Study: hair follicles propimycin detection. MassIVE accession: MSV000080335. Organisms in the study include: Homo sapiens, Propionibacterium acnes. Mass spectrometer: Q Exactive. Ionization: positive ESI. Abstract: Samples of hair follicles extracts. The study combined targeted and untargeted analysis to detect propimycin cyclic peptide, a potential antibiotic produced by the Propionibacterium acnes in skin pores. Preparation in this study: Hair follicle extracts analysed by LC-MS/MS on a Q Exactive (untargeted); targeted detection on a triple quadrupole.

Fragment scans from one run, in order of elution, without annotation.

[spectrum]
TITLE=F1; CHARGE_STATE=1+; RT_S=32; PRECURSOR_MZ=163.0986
m/z;int
163.0981;11
158.9786;3
141.9787;9
140.9841;10
139.9821;100
131.9742;7
122.0726;3
121.9674;5
117.9660;4
116.9662;52
113.9637;13
105.0336;4
98.9556;5
90.9480;4
84.9598;4
80.9452;14

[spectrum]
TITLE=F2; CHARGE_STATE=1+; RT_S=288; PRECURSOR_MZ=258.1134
m/z;int
258.1133;60
226.1814;4
211.1208;4
195.9705;4
194.1150;26
190.9651;4
178.1207;20
172.9547;10
169.0732;13
152.0685;56
150.0891;44
137.0815;22
136.0748;16
127.0256;18
108.0431;16
95.0863;5
95.0342;100
81.0705;4

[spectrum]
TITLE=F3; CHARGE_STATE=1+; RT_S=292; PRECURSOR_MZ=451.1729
m/z;int
451.1727;100
319.1188;1
311.2618;2
243.1629;3
219.1472;1
215.1305;1
169.0879;1
163.1343;1
155.0702;1
152.1991;1
109.0795;1
84.0809;1

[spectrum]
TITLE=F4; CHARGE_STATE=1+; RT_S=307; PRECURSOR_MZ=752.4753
m/z;int
613.5547;5
439.2003;4
438.1972;30
437.1935;100
363.2896;5
338.2650;6
338.1939;15

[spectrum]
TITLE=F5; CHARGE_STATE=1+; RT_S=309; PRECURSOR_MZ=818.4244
m/z;int
416.2149;6
415.2117;19
387.1931;5
331.1302;6
281.1378;5
136.0838;3
135.0804;29
120.0889;9
119.0856;100
107.0856;5

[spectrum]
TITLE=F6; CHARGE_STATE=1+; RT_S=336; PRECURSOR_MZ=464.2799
m/z;int
464.2798;94
272.1935;11
271.1902;60
220.1124;5
216.1314;15
215.1281;100
194.0964;4
189.1123;5
125.0961;17
107.0855;4
97.1013;14
83.0857;4

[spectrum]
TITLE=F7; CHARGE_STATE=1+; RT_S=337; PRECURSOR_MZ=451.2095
m/z;int
451.2097;100
430.2099;1
371.1692;2
303.1236;1
184.0751;1
120.0584;1
119.0866;1
95.0862;1

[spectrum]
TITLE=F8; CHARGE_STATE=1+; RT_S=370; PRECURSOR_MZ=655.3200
m/z;int
655.3160;85
600.2571;37
599.2536;100
544.1932;27
543.1906;88
487.1283;21
370.1860;13
369.1824;43
314.1228;19
313.1190;95
283.1090;25
264.2686;13
258.2787;58
227.0466;31
181.0260;80
175.0155;25
138.0549;25
83.0493;73

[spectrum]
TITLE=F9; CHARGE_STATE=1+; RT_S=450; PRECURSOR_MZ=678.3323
m/z;int
639.3114;4
638.3080;27
637.3047;59
583.2483;5
582.2455;40
581.2423;100
526.1828;16
525.1796;51
470.1202;4
469.1169;17
413.0541;4
394.0892;5
393.0859;30
338.0263;8
337.0230;60
239.0465;10
147.1166;17
83.0492;12

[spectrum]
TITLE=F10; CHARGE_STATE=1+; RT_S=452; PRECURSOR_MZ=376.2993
m/z;int
376.2999;100
206.1028;1
195.0998;4
194.0963;24
172.1157;1
156.1381;1

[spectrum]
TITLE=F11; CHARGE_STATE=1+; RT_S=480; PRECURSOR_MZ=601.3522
m/z;int
296.1721;4
295.1685;17
269.1169;3
239.1067;4
162.0995;12
161.0961;100
136.0474;4
135.0440;44

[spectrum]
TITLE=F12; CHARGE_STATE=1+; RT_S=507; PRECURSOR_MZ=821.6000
m/z;int
821.5964;100
763.5609;5
762.5551;4
761.5451;3
185.0767;3
184.0733;99
146.9818;11
124.9997;5
86.0965;17

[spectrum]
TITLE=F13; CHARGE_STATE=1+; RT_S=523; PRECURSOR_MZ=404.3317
m/z;int
404.3313;100
269.2515;1
195.0997;3
194.0964;22

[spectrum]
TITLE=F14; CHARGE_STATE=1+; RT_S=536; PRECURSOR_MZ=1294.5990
m/z;int
1294.5990;100
720.2701;14
665.2161;5
664.2081;13
659.3129;3
658.3140;12
369.1884;11
355.0728;3
299.0661;3
181.0260;79
147.1181;9
91.0578;4
83.0499;5

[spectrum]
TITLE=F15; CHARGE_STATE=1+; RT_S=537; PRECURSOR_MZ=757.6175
m/z;int
757.6165;100
299.0663;1
184.0734;2

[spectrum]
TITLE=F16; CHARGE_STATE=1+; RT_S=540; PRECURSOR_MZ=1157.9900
m/z;int
605.4960;4
604.5000;39
603.4962;100
578.4864;18
577.4819;55
576.4958;14

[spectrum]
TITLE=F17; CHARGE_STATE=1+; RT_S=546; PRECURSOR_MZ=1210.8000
m/z;int
630.5146;4
629.5117;7
603.4978;4
260.1722;16
259.1689;100
219.1745;6
203.1065;18
163.1140;3

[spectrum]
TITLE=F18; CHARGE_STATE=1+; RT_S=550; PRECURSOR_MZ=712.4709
m/z;int
476.3010;9
475.2972;22
420.2377;15
419.2346;51
364.1754;24
363.1721;100
308.1123;12
307.1086;69
252.0497;7
251.0464;47
221.1537;29
194.1620;12
193.1587;89
172.1156;5
165.0910;32
151.1118;42
137.0961;12
119.0857;6

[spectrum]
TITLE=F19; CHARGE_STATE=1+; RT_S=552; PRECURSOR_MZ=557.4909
m/z;int
557.4911;100
311.2980;1
285.2472;1
283.2667;2
271.2288;1
271.1940;1
215.1308;1
123.1183;1
109.1022;2
97.1021;1
95.0865;2
81.0707;1

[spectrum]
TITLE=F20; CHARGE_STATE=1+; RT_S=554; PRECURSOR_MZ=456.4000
m/z;int
456.4043;59
397.3318;5
144.1018;3
119.0855;3
86.0319;5
85.0285;100

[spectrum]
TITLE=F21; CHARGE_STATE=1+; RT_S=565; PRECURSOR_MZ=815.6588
m/z;int
815.6581;100
185.0794;2
184.0733;20
125.0008;1
86.0973;3

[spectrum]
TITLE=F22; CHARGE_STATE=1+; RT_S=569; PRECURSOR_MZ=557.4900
m/z;int
557.4907;100
541.4094;1
311.2977;1
309.2805;1
281.2484;1
135.1179;1
121.1018;1
119.0862;1
109.1021;1
95.0865;2
93.0704;1
83.0863;1
81.0707;1

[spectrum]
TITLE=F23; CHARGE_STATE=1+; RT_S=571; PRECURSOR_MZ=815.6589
m/z;int
815.6589;100
185.0790;1
184.0734;12
86.0973;1

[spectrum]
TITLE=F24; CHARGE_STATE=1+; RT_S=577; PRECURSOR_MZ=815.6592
m/z;int
815.6584;100
185.0773;1
184.0733;13
86.0966;2

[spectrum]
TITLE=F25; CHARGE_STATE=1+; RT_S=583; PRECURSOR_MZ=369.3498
m/z;int
324.3257;53
243.2105;20
215.1797;24
175.1482;36
161.1325;91
149.1325;36
147.1168;100
135.1167;72
133.1011;31
123.1167;29
121.1011;28
109.1012;71
107.0855;27
105.0699;21
97.1012;24
95.0855;67
83.0856;32
81.0700;56

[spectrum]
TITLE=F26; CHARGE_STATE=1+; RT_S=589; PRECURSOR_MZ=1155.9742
m/z;int
644.5298;10
643.5277;26
619.5169;5
618.5156;41
617.5118;100
587.4630;10
562.4519;27
561.4481;72
560.5012;5
535.4329;5

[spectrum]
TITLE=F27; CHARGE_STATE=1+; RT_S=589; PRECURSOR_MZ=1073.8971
m/z;int
563.4534;4
562.4523;38
561.4489;100
536.4362;20
535.4334;54
285.2415;3

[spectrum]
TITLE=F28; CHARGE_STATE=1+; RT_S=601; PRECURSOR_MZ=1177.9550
m/z;int
615.5779;15
615.4913;3
614.4836;42
613.4806;100
613.3899;3
588.4682;11
587.4645;32
311.2617;4
